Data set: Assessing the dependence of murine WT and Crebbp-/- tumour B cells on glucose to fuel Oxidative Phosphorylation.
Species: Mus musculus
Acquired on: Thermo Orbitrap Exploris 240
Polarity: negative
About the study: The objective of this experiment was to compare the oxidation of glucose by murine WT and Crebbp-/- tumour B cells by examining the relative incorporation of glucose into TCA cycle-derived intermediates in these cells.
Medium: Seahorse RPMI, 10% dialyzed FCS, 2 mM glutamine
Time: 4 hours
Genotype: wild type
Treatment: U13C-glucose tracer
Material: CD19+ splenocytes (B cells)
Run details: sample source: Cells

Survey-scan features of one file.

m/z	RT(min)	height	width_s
807.595	1.44	2.6e5	17
233.155	1.44	2.2e5	14
136.991	1.44	1.5e5	27
211.134	1.44	1.4e5	6
796.556	1.44	1.3e5	14
199.134	1.44	1.3e5	18
169.123	1.44	1.2e5	9
568.362	1.44	1.2e5	9
283.291	1.44	1.2e5	10
482.254	1.45	2.3e5	10
255.252	1.45	2.0e5	16
401.327	1.45	1.4e5	16
349.276	1.45	1.3e5	13
213.150	1.45	1.2e5	14
465.318	1.45	1.2e5	6
283.235	1.45	1.0e5	13
872.658	1.45	9.9e4	16
437.267	1.47	6.4e5	10
464.314	1.47	2.4e5	11
185.118	1.47	2.3e5	10
873.669	1.47	1.6e5	14
328.156	1.47	1.5e5	19
848.597	1.47	1.3e5	22
191.038	1.47	1.1e5	6
208.098	1.47	9.9e4	10
195.079	1.47	9.7e4	5
177.092	1.47	8.2e4	8
852.633	1.47	7.6e4	8
595.433	1.47	7.2e4	10
436.283	1.48	4.1e5	9
452.278	1.48	4.0e5	10
166.041	1.48	2.6e5	9
463.283	1.48	1.7e5	8
384.312	1.48	1.3e5	17
325.156	1.48	1.2e5	17
275.093	1.48	7.9e4	6
570.341	1.50	6.4e5	8
460.328	1.50	2.1e5	7
149.010	1.50	1.8e5	5
871.655	1.50	1.6e5	17
494.325	1.50	1.2e5	7
255.211	1.50	1.2e5	6
382.206	1.50	1.1e5	12
606.341	1.50	6.0e4	5
202.076	1.50	5.4e4	5
242.176	1.51	5.0e5	5
143.108	1.51	2.3e5	7
225.080	1.51	1.5e5	7
239.112	1.51	1.0e5	12
127.076	1.51	1.0e5	25
167.108	1.51	9.0e4	13
262.145	1.51	7.5e4	6
438.299	1.51	7.3e4	5
386.182	1.53	2.5e5	17
435.252	1.53	2.4e5	10
542.346	1.53	2.1e5	8
542.310	1.53	1.8e5	8
239.093	1.53	1.4e5	14
129.092	1.53	1.3e5	14
604.326	1.53	1.0e5	5
314.140	1.53	6.4e4	8
131.035	1.53	6.3e4	34
261.113	1.53	6.2e4	7
194.119	1.54	1.3e5	14
115.030	1.54	1.2e5	10
540.331	1.54	1.1e5	8
461.160	1.54	1.0e5	10
330.171	1.54	7.6e4	5
457.298	1.54	7.2e4	11
260.129	1.54	7.1e4	8
269.103	1.56	1.6e5	6
105.038	1.56	1.6e5	10
661.387	1.56	1.3e5	9
183.102	1.56	1.1e5	9
226.109	1.57	4.1e5	5
241.144	1.57	3.9e5	4
503.207	1.57	3.9e5	5
115.076	1.57	3.8e5	5
185.082	1.57	3.2e5	7
199.098	1.57	2.8e5	6
213.077	1.57	2.6e5	5
224.093	1.57	2.2e5	5
170.082	1.57	2.0e5	5
157.087	1.57	2.0e5	6
316.140	1.57	1.7e5	4
241.072	1.57	1.6e5	17
254.103	1.57	1.4e5	12
227.129	1.57	1.4e5	6
143.071	1.57	1.2e5	24
197.082	1.57	1.2e5	6
155.071	1.57	1.0e5	6
213.113	1.57	9.9e4	13
326.125	1.57	9.9e4	7
317.124	1.57	9.1e4	4
113.061	1.57	9.1e4	18
169.087	1.57	8.9e4	8
689.418	1.57	8.5e4	9
241.108	1.57	8.5e4	9
243.124	1.57	8.3e4	5
154.087	1.57	8.1e4	10
